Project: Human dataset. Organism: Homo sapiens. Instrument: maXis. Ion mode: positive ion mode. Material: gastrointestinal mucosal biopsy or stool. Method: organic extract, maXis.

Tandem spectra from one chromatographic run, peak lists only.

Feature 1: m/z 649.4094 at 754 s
135.121 11
153.069 12
172.040 11
184.073 17
216.040 10
224.983 9
284.816 10
296.120 11
305.251 9
317.081 9
326.028 9
358.069 9
431.176 10
441.006 11
442.237 13
465.734 9
467.017 9
478.409 10
497.286 100
498.289 25
498.370 12
499.286 9
530.933 10
543.005 10
633.469 15
646.444 10
647.489 16
647.581 11

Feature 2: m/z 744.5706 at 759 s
98.880 11
107.970 13
108.088 10
109.103 10
111.119 12
123.121 14
149.136 9
151.152 12
164.011 12
184.077 100
187.947 10
239.092 9
266.259 18
285.075 10
307.157 9
308.301 11
315.099 10
344.081 12
384.899 10
467.362 9
516.346 14
599.473 10
601.521 9
602.806 11
603.547 87
604.553 34
606.541 9
696.454 10

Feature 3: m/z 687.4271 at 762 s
121.067 6
158.968 6
187.106 5
231.101 5
242.854 11
256.019 7
260.167 6
322.239 6
351.260 7
354.992 6
364.254 5
405.229 10
406.339 6
436.232 5
453.005 9
479.829 9
518.468 6
554.321 6
571.535 7
597.650 5
611.560 5
613.538 7
629.565 7
672.518 8
680.884 6
684.424 7
684.470 7
687.426 100

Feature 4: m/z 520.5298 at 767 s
109.106 13
126.065 10
146.913 12
161.142 15
168.045 10
184.080 11
185.068 12
190.901 20
236.241 10
238.102 10
252.284 10
253.285 10
264.128 10
264.282 100
265.286 19
282.290 10
293.217 10
295.317 12
333.090 12
347.171 13
353.186 12
373.128 12
381.274 10
383.295 12
396.340 13
410.179 10
475.833 11
478.430 15

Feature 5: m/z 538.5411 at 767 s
252.279 12
264.279 100
265.282 20
282.290 23
283.294 5
520.526 4

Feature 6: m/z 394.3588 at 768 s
109.074 9
119.075 10
126.992 9
131.001 8
134.021 8
134.102 21
135.087 8
135.104 10
140.984 8
147.119 8
160.992 8
163.145 10
164.999 9
167.048 10
171.108 8
173.009 10
187.032 9
189.041 8
218.081 8
249.202 12
267.097 8
272.159 9
303.235 8
311.178 10
323.272 15
349.249 9
353.216 10
394.360 100

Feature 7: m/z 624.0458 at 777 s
477.998 5
540.015 13
558.027 5
622.042 100

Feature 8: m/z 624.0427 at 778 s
393.979 4
477.997 7
540.017 14
558.027 6
622.041 100

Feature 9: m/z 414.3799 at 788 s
119.089 8
121.062 8
133.071 11
148.088 8
154.971 8
165.116 16
167.038 6
179.192 12
182.893 7
183.114 7
189.049 9
214.989 7
230.126 9
231.058 7
242.847 7
255.059 8
256.101 9
269.130 8
299.217 7
311.247 7
345.021 7
345.240 8
358.321 8
374.249 6
411.483 13
412.325 7
412.484 9
414.381 100

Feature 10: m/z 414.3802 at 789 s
119.089 7
120.881 6
123.043 7
129.944 7
159.974 7
165.170 5
174.983 5
176.998 7
184.888 5
279.122 6
299.128 7
301.143 7
307.168 6
320.250 5
336.724 6
344.239 9
347.207 7
349.281 5
357.152 8
357.200 6
371.317 7
373.073 7
398.345 6
399.348 6
400.354 7
408.702 7
410.958 6
414.380 100

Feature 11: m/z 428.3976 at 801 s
135.914 6
154.025 4
158.969 4
180.879 4
181.090 5
184.899 5
214.102 5
229.009 5
233.094 4
237.124 4
244.853 5
245.193 5
253.033 6
294.950 4
295.098 4
297.773 5
315.196 4
338.084 7
339.167 5
345.241 5
349.130 5
372.262 4
383.187 4
413.378 4
418.490 4
425.297 5
426.165 5
428.400 100

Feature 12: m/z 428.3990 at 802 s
139.068 8
146.916 7
149.102 6
151.950 5
158.967 8
165.092 9
176.975 8
187.120 6
190.905 6
195.122 6
245.112 7
255.063 12
295.100 8
297.143 7
313.128 6
315.194 14
325.220 6
336.040 6
343.235 6
368.345 10
369.185 6
396.325 7
412.365 11
413.372 7
420.229 8
426.334 6
426.462 6
428.400 100
